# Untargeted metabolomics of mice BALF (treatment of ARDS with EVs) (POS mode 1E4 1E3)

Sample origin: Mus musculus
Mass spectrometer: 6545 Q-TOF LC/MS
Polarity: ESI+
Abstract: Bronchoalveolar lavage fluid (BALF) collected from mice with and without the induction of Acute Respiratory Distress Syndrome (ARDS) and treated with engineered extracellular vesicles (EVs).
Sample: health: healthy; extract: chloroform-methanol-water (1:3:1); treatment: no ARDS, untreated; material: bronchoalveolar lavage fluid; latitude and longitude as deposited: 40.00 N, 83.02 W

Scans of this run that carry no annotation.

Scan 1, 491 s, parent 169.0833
Less abundant [5-20%]	151.0709; 122.9480; 103.0141; 93.0033; 88.9980; 84.9601
Abundant [20-100%]	136.9312; 133.0236; 119.0110; 118.9197

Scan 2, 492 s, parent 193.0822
Less abundant [5-20%]	160.9355; 149.0836
Abundant [20-100%]	193.0815; 160.9823; 154.9621; 131.0071; 127.0067; 103.0067; 84.9576; 68.0071

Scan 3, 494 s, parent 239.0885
Less abundant [5-20%]	221.0006; 206.9548; 196.9217; 190.9409; 188.9414; 174.9558; 144.9084; 118.9879; 84.9586
Abundant [20-100%]	239.0880

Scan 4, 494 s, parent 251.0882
Low abundance [0-5%]	242.1575; 233.8994; 232.9903; 232.9182
Less abundant [5-20%]	232.9541; 219.0135; 218.8492; 205.0360; 186.8256
Abundant [20-100%]	251.0878

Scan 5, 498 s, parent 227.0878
Less abundant [5-20%]	218.9029; 203.9464; 198.9739; 194.9611; 194.9354; 180.9438; 162.9325; 101.0066; 73.0274
Abundant [20-100%]	227.0883

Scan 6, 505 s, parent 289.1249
Low abundance [0-5%]	271.1037; 213.8751; 162.8757; 156.1360; 147.1133; 143.1173; 123.1136
Less abundant [5-20%]	261.0921
Abundant [20-100%]	289.1242; 217.1038

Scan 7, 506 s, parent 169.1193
Less abundant [5-20%]	106.9437; 90.9952
Abundant [20-100%]	169.1190; 138.9797; 137.0195; 136.9301; 133.0236; 119.0095; 118.9736; 108.9743

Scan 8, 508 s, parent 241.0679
Abundant [20-100%]	222.9086; 190.9650; 190.9129; 180.1336; 178.9219; 167.0293; 150.9060; 144.0611; 127.0195; 81.9476

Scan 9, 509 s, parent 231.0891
Less abundant [5-20%]	213.0779; 198.9358; 195.0689; 194.9895; 187.0795; 180.9739; 156.8875; 129.0553; 102.9655
Abundant [20-100%]	84.9593

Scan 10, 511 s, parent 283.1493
Less abundant [5-20%]	239.0087; 232.9208; 219.1350; 204.9055; 167.0655; 139.0704
Abundant [20-100%]	283.1508; 250.9039; 206.8818; 195.1349

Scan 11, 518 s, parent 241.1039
Less abundant [5-20%]	196.8939; 113.0517
Abundant [20-100%]	241.1047; 195.0258; 192.9667; 191.0465; 190.9396; 181.0460; 161.0304; 84.9577

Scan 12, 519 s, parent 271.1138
Less abundant [5-20%]	252.9021; 239.1436; 239.0575; 224.9084; 220.9642; 209.9405; 197.0735; 160.9367; 151.0757
Abundant [20-100%]	271.1142

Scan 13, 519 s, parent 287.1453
Less abundant [5-20%]	255.1155; 255.0764; 250.9081; 247.9455; 213.0409; 195.0349; 164.8689; 149.0224; 128.9859
Abundant [20-100%]	287.1454

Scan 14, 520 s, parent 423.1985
Less abundant [5-20%]	386.9978; 372.8420; 343.9920; 324.9672; 311.8295; 291.1193; 223.0921; 149.0240; 74.0609
Abundant [20-100%]	423.1946

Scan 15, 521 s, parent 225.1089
Abundant [20-100%]	225.1089; 207.0928; 206.9786; 192.9390; 160.9384; 160.0247; 150.9158; 100.1092; 84.9603; 68.9831

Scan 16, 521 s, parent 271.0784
Abundant [20-100%]	252.9065; 234.9845; 225.0333; 210.8813; 202.9159; 197.9529; 168.0688; 145.0495; 130.9283; 109.0732

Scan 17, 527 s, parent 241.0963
Abundant [20-100%]	192.9702; 192.9518; 181.0781; 136.9742; 126.9460; 121.0988; 110.0947; 99.0434; 86.9454; 84.9586

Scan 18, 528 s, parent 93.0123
Low abundance [0-5%]	77.0059; 65.0368; 64.9371; 60.9848
Less abundant [5-20%]	84.9590; 76.9724; 63.0005
Abundant [20-100%]	93.0120; 75.0008

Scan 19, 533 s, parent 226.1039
Low abundance [0-5%]	124.1100
Less abundant [5-20%]	208.9691; 194.9353; 191.1067; 113.0201; 65.9609
Abundant [20-100%]	226.1062; 189.9700; 163.0415; 161.9350

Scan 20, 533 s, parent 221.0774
Abundant [20-100%]	221.0767; 191.0230; 185.0025; 171.0462; 171.0129; 142.9485; 120.0516; 102.9673; 84.9602; 58.9602

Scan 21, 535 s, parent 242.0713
Less abundant [5-20%]	206.1200; 194.0979; 194.0092; 188.0589
Abundant [20-100%]	222.0890; 205.9825; 191.9657; 180.0688; 170.0482; 124.0411

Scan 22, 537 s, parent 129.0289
Low abundance [0-5%]	112.9412; 100.9670; 98.9898; 96.9371
Less abundant [5-20%]	105.9893; 97.0044; 84.9597; 69.0704
Abundant [20-100%]	129.0301; 100.9318

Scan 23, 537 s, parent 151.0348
Less abundant [5-20%]	106.9427; 88.9976; 74.9323
Abundant [20-100%]	133.0227; 119.0085; 103.0140; 100.9311; 86.9553; 84.9593; 60.9850

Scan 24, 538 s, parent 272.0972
Abundant [20-100%]	272.0956; 229.9351; 228.9575; 226.0892; 222.9147; 200.0770; 195.0713; 143.9760; 137.0417; 84.9572

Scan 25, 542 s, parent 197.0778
Abundant [20-100%]	197.0773; 179.0560; 153.9214; 147.0398; 147.0031; 134.9193; 132.9874; 132.9012; 124.9911; 103.0196

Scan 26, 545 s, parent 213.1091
Less abundant [5-20%]	194.9056; 177.0240; 165.0173; 153.0244; 139.0066; 123.0060; 116.9322; 84.9611; 83.0321
Abundant [20-100%]	195.0328

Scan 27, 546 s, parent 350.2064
Less abundant [5-20%]	309.7146; 299.8300; 297.8730; 226.9006; 191.1203; 166.0879
Abundant [20-100%]	237.1250; 185.1261; 157.1325; 86.0960

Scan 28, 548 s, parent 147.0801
Less abundant [5-20%]	128.9631; 114.9867; 85.0131; 74.9523; 59.0054
Abundant [20-100%]	101.0079; 86.9931; 84.9594; 73.0032; 68.9821

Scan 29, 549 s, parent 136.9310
Low abundance [0-5%]	104.9746; 90.9486
Less abundant [5-20%]	128.0319; 118.9896; 118.9203; 114.0341; 100.9685; 92.9493
Abundant [20-100%]	136.9306; 119.0081

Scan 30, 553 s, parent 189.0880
Less abundant [5-20%]	143.0393; 82.0662
Abundant [20-100%]	186.9316; 151.9048; 144.9266; 135.0793; 134.8954; 114.9147; 100.9865; 84.9592

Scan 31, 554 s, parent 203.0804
Less abundant [5-20%]	157.0967; 104.9599
Abundant [20-100%]	203.0828; 170.9878; 168.9566; 166.9927; 152.9783; 138.9606; 122.9696; 55.0544

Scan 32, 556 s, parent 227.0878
Low abundance [0-5%]	194.8573
Less abundant [5-20%]	210.9348; 210.1429; 194.9976; 194.9362; 180.9422; 162.9352; 98.0943
Abundant [20-100%]	227.0887; 194.9604

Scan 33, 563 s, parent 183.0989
Less abundant [5-20%]	151.1075; 121.0835
Abundant [20-100%]	165.0313; 150.9851; 150.9516; 150.9158; 133.9634; 133.0224; 118.9203; 100.9509

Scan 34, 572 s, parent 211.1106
Abundant [20-100%]	178.9591; 174.8785; 165.0897; 164.9277; 160.9402; 148.9602; 147.0085; 131.0103; 100.9684; 84.9577

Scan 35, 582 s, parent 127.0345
Less abundant [5-20%]	110.9461; 100.0039; 98.9341; 95.0069; 88.9546; 84.9587; 79.0134
Abundant [20-100%]	127.0350; 109.0240; 70.9802

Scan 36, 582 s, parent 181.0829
Less abundant [5-20%]	163.0155; 150.9616; 150.9424; 134.9846; 134.9400; 131.0074; 121.0076; 93.0679; 85.0268
Abundant [20-100%]	84.9599

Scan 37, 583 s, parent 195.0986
Less abundant [5-20%]	195.0969; 177.1468; 153.0411; 133.0026; 118.9469
Abundant [20-100%]	177.0268; 159.1167; 147.0182; 88.0187; 84.9598

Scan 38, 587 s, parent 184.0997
Low abundance [0-5%]	168.0802; 167.9693; 151.9222; 150.9344; 133.9693; 65.0748
Less abundant [5-20%]	167.0453; 166.0507; 104.9636
Abundant [20-100%]	184.0985

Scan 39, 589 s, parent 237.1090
Abundant [20-100%]	237.1086; 218.9980; 218.9320; 192.8652; 190.9379; 179.0301; 173.8909; 172.9844; 160.8967; 84.9596

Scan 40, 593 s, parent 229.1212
Abundant [20-100%]	211.0587; 180.9767; 178.9744; 150.9449; 148.1206; 147.1153; 136.9880; 96.9939; 84.9593; 57.0335

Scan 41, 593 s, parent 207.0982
Less abundant [5-20%]	188.9044; 164.9412; 156.9749
Abundant [20-100%]	188.9685; 174.9847; 162.9259; 139.0700; 107.0122; 95.0349; 84.9617

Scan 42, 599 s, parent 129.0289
Less abundant [5-20%]	100.9525; 85.0221; 84.9592; 76.9982; 68.9794; 54.9438
Abundant [20-100%]	109.0208; 100.9317; 97.0044; 56.9401

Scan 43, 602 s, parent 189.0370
Less abundant [5-20%]	144.9246; 130.8981
Abundant [20-100%]	156.9355; 112.9652; 110.9707; 107.9698; 92.9481; 86.9503; 84.9577; 82.9818

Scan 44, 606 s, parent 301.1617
Less abundant [5-20%]	264.9522; 234.1024; 232.9506; 227.0597; 209.0454; 196.0920; 109.0983; 93.0666
Abundant [20-100%]	301.1613; 269.1348

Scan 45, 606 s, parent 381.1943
Low abundance [0-5%]	365.9743; 363.2000; 362.9124; 345.1526; 271.0014; 188.1037; 89.0586; 80.9496
Less abundant [5-20%]	373.2099
Abundant [20-100%]	381.1951

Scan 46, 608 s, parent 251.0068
Less abundant [5-20%]	227.0582; 191.1128; 188.9708; 188.9129; 158.9775; 140.9830; 114.9522; 112.9891; 84.9575
Abundant [20-100%]	205.0018

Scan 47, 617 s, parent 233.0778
Low abundance [0-5%]	214.9841
Less abundant [5-20%]	214.9644
Abundant [20-100%]	233.0746; 214.9345; 168.9053; 158.9936; 111.0423; 62.0590

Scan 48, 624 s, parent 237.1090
Abundant [20-100%]	237.1118; 218.9353; 204.8852; 190.9401; 187.1858; 170.9361; 149.1298; 142.9777; 137.9284; 100.1132

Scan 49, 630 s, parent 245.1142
Less abundant [5-20%]	213.0157
Abundant [20-100%]	227.0838; 201.0796; 194.9321; 193.0462; 183.0135; 157.0530; 139.0490; 113.0274; 84.9575

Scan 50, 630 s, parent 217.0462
Less abundant [5-20%]	164.9409
Abundant [20-100%]	217.0425; 198.9306; 184.9455; 170.9792; 166.9951; 95.9539; 84.9596; 57.0685

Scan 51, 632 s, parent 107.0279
Low abundance [0-5%]	90.9456; 74.9995; 74.9310
Less abundant [5-20%]	78.9488; 77.0162
Abundant [20-100%]	107.0280

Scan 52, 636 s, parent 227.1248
Less abundant [5-20%]	210.1499; 209.0779; 194.9323; 194.9031; 191.0396; 182.9778; 181.9859
Abundant [20-100%]	209.0488; 195.0886; 153.0217

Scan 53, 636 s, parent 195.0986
Less abundant [5-20%]	195.0950; 177.1466; 163.0376; 151.0409; 83.0482; 74.9280
Abundant [20-100%]	163.0605; 119.0057; 116.9844; 84.9596

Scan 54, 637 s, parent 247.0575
Abundant [20-100%]	200.9341; 193.0702; 180.9872; 178.9768; 177.0505; 170.9248; 147.1168; 133.0243; 84.9565; 69.0682

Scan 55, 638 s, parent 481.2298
Less abundant [5-20%]	436.7175; 436.2094; 414.1971; 370.1703; 277.0941; 189.0425; 145.0162
Abundant [20-100%]	458.7260; 458.2245; 233.0674

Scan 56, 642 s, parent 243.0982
Less abundant [5-20%]	225.0684; 211.0313; 195.0061; 185.0417; 181.0800; 181.0506; 166.9176; 141.1095
Abundant [20-100%]	211.0632; 192.9340

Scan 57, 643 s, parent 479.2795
Low abundance [0-5%]	388.8949; 335.2351; 302.1230; 201.1230; 128.0710; 101.0675
Less abundant [5-20%]	448.2319; 447.7352; 447.2317
Abundant [20-100%]	479.2816

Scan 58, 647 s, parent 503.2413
Low abundance [0-5%]	436.2161; 321.1209
Less abundant [5-20%]	458.7258; 458.2266; 436.7135; 392.1913; 277.0942; 233.0677
Abundant [20-100%]	480.7393; 480.2379

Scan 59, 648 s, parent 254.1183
Less abundant [5-20%]	218.0828; 203.9600; 146.9306
Abundant [20-100%]	236.0887; 217.9337; 208.0306; 194.1228; 170.9314; 144.9893; 84.9585

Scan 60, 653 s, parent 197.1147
Less abundant [5-20%]	121.0972; 108.1186
Abundant [20-100%]	197.1150; 164.9462; 147.0375; 146.9572; 108.9694; 108.0784; 97.0984; 84.9571

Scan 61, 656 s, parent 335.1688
Abundant [20-100%]	335.1711; 306.1562; 289.1330; 284.1315; 277.0948; 262.1191; 233.0688; 189.0452; 177.1124; 111.0406

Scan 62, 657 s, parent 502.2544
Less abundant [5-20%]	486.2550; 480.7413; 471.2131; 436.7122; 436.2094; 374.1650; 277.0941; 233.0654
Abundant [20-100%]	502.2536; 189.0430

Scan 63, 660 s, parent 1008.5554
Low abundance [0-5%]	992.1001
Less abundant [5-20%]	1006.8343; 1003.9725; 1000.3495; 999.6877; 997.9052; 935.4652; 913.9665; 696.3282
Abundant [20-100%]	1008.5549

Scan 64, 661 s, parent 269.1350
Less abundant [5-20%]	204.8900; 201.0774; 198.1168; 163.0370
Abundant [20-100%]	269.1346; 218.9305; 197.1155; 192.9397; 139.0775; 86.0959

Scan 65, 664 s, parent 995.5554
Less abundant [5-20%]	994.0072; 993.7500; 993.5349; 992.5909; 991.9796; 991.0479; 951.1682; 894.2083; 866.6171
Abundant [20-100%]	995.5536

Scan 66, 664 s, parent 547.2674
Low abundance [0-5%]	458.2229; 449.2231; 189.0420
Less abundant [5-20%]	525.2735; 502.7535; 502.2509; 277.0959; 233.0677
Abundant [20-100%]	524.7651; 524.2647

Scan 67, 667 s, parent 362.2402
Less abundant [5-20%]	353.2365; 344.3067; 343.3030; 293.6772; 272.1154
Abundant [20-100%]	362.2381; 353.7379; 352.7400; 352.2388; 343.2316

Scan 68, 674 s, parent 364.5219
Abundant [20-100%]	349.8436; 329.1648; 262.1248; 256.9878; 234.0755; 218.0945; 189.0507; 166.0774; 89.0574; 60.0801

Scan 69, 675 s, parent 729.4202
Low abundance [0-5%]	727.5732; 727.4150; 722.4758; 703.2642
Less abundant [5-20%]	727.7409; 727.2197; 727.1044; 725.7780; 725.5861
Abundant [20-100%]	729.4186

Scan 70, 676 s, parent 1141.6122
Low abundance [0-5%]	1139.1810; 1136.5601; 1129.9419; 1037.6080
Less abundant [5-20%]	1137.6423; 1132.3511; 1130.2302; 1125.6144; 934.9728
Abundant [20-100%]	1141.6155

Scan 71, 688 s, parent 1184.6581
Low abundance [0-5%]	1181.9036; 1179.9487; 1177.7601; 1174.1154; 1170.4962; 1170.4301; 1144.8846; 1144.7704; 1141.4363
Abundant [20-100%]	1184.6591

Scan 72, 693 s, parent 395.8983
Low abundance [0-5%]	331.1855; 301.8393; 254.1416; 210.1134; 199.1238; 133.0848; 124.0828; 89.0574; 67.0163
Abundant [20-100%]	395.8974

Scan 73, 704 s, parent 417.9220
Low abundance [0-5%]	353.2195; 309.1965; 265.1623; 243.1510; 221.1367; 199.1253; 177.1108; 155.0981; 133.0848
Abundant [20-100%]	417.9224

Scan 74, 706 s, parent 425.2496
Low abundance [0-5%]	395.9051; 360.8749; 276.1558; 254.1415; 210.1130; 177.1116; 166.0896; 156.1011; 80.0515
Abundant [20-100%]	425.2487

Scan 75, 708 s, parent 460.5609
Low abundance [0-5%]	445.2267; 443.2413; 441.2389; 440.2516; 425.2549; 366.1848; 248.1362; 64.0066
Less abundant [5-20%]	439.9287
Abundant [20-100%]	460.5633

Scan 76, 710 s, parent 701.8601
Low abundance [0-5%]	656.8553; 634.3304; 568.2890; 277.0953; 233.0714; 189.0413
Less abundant [5-20%]	656.3394
Abundant [20-100%]	679.3580; 678.8592; 678.3554

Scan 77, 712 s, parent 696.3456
Low abundance [0-5%]	694.7366; 692.4333; 671.4974
Less abundant [5-20%]	694.3745; 693.6965; 693.5925; 690.8760; 690.7853; 678.3558
Abundant [20-100%]	696.3438

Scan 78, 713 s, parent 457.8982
Abundant [20-100%]	443.2195; 429.2155; 182.0590; 177.1120; 168.1094; 160.0439; 138.0308; 133.0845; 89.0600; 67.0142

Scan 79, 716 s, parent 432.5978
Abundant [20-100%]	407.4586; 287.1765; 265.1619; 243.1508; 221.1393; 177.1130; 175.0944; 133.0887; 102.0652; 89.0610

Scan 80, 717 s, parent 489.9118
Less abundant [5-20%]	439.2238; 189.0408; 145.0175
Abundant [20-100%]	475.2407; 474.9077; 474.5794; 460.2357; 459.8976; 277.0946; 233.0683

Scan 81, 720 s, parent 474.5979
Less abundant [5-20%]	437.2375; 174.0736; 146.0928; 86.0186; 80.0532; 67.0161
Abundant [20-100%]	177.1114; 133.0856; 131.0593; 89.0590

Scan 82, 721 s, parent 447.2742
Low abundance [0-5%]	359.2255; 287.1844; 199.1218; 155.1000; 89.0585
Less abundant [5-20%]	265.1654; 243.1514; 221.1377; 133.0839
Abundant [20-100%]	447.2742

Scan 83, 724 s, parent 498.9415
Low abundance [0-5%]	484.5878; 483.9280; 469.2403; 381.2065; 195.0599; 177.0831; 133.0845; 111.0398; 89.0596
Abundant [20-100%]	498.9408

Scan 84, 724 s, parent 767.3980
Low abundance [0-5%]	765.8766; 763.1287; 752.1890; 744.8946; 714.8843; 683.3773; 569.3305; 160.0750
Less abundant [5-20%]	744.3972
Abundant [20-100%]	767.3969

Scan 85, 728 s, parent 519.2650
Low abundance [0-5%]	513.2827; 504.5908; 500.9172; 499.9599; 499.3013; 424.9012
Less abundant [5-20%]	504.2582; 503.9306; 498.9602
Abundant [20-100%]	519.2672

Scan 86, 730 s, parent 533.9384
Less abundant [5-20%]	489.9232; 474.5792; 189.0423
Abundant [20-100%]	519.2714; 518.9372; 518.6030; 504.2613; 503.9255; 277.0956; 233.0680

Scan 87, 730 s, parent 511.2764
Low abundance [0-5%]	496.9352; 496.5967; 218.0947; 188.1036; 144.0790; 73.0661; 67.0151
Less abundant [5-20%]	133.0843; 89.0592
Abundant [20-100%]	511.2766

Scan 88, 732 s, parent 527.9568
Low abundance [0-5%]	520.9383; 511.9390; 511.6047; 506.6086; 220.1065; 199.0929
Abundant [20-100%]	527.9578

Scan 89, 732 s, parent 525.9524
Low abundance [0-5%]	511.6092; 511.2769; 210.1147; 102.0687; 67.0152
Less abundant [5-20%]	177.1108; 166.0912; 133.0856; 89.0590
Abundant [20-100%]	525.9526

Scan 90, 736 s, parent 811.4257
Low abundance [0-5%]	809.0123; 806.3288; 803.7458; 802.1287; 788.9193; 759.4258; 742.3290; 678.3582
Less abundant [5-20%]	788.4210
Abundant [20-100%]	811.4291

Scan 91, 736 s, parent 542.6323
Low abundance [0-5%]	536.2939; 535.6199; 535.2945; 199.0897
Abundant [20-100%]	542.6328

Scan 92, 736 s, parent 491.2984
Low abundance [0-5%]	463.2759; 441.2653; 265.1602; 263.1498; 221.1385; 199.1897; 177.1130; 133.0849
Less abundant [5-20%]	243.1533
Abundant [20-100%]	491.2984

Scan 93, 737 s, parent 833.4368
Low abundance [0-5%]	831.8682; 830.2533; 829.9196; 821.0506; 814.3899; 806.9099; 515.8184
Less abundant [5-20%]	810.9321; 810.4360
Abundant [20-100%]	833.4372

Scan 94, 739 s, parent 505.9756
Low abundance [0-5%]	491.3022; 485.7948; 441.2703; 287.1787; 243.1520; 221.1380; 155.0964; 133.0871; 131.0681
Abundant [20-100%]	505.9762

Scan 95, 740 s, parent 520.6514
Low abundance [0-5%]	419.2576; 397.2431; 309.1950; 265.1620; 243.1510; 221.1422; 177.1137; 133.0852; 89.0592
Abundant [20-100%]	520.6512

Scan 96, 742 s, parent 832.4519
Low abundance [0-5%]	800.9469; 686.5493; 630.3409; 613.5631
Abundant [20-100%]	832.4512

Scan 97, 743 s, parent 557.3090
Low abundance [0-5%]	542.6260; 494.1165; 434.2020; 102.8757
Abundant [20-100%]	557.3107

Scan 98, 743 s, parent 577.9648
Less abundant [5-20%]	489.2504; 277.0945; 189.0445; 133.0872
Abundant [20-100%]	563.2964; 562.9633; 562.6276; 548.2896; 547.9557; 233.0676

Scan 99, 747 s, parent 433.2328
Low abundance [0-5%]	428.9770; 428.4886; 418.2415; 417.4813; 417.2222; 368.2560; 221.1088; 219.1107; 124.0819
Abundant [20-100%]	433.2323

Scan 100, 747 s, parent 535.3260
Low abundance [0-5%]	353.2188; 309.1884; 265.1985; 243.1532; 221.1323; 199.1263; 102.0659; 89.0570
Less abundant [5-20%]	265.1661
Abundant [20-100%]	535.3249
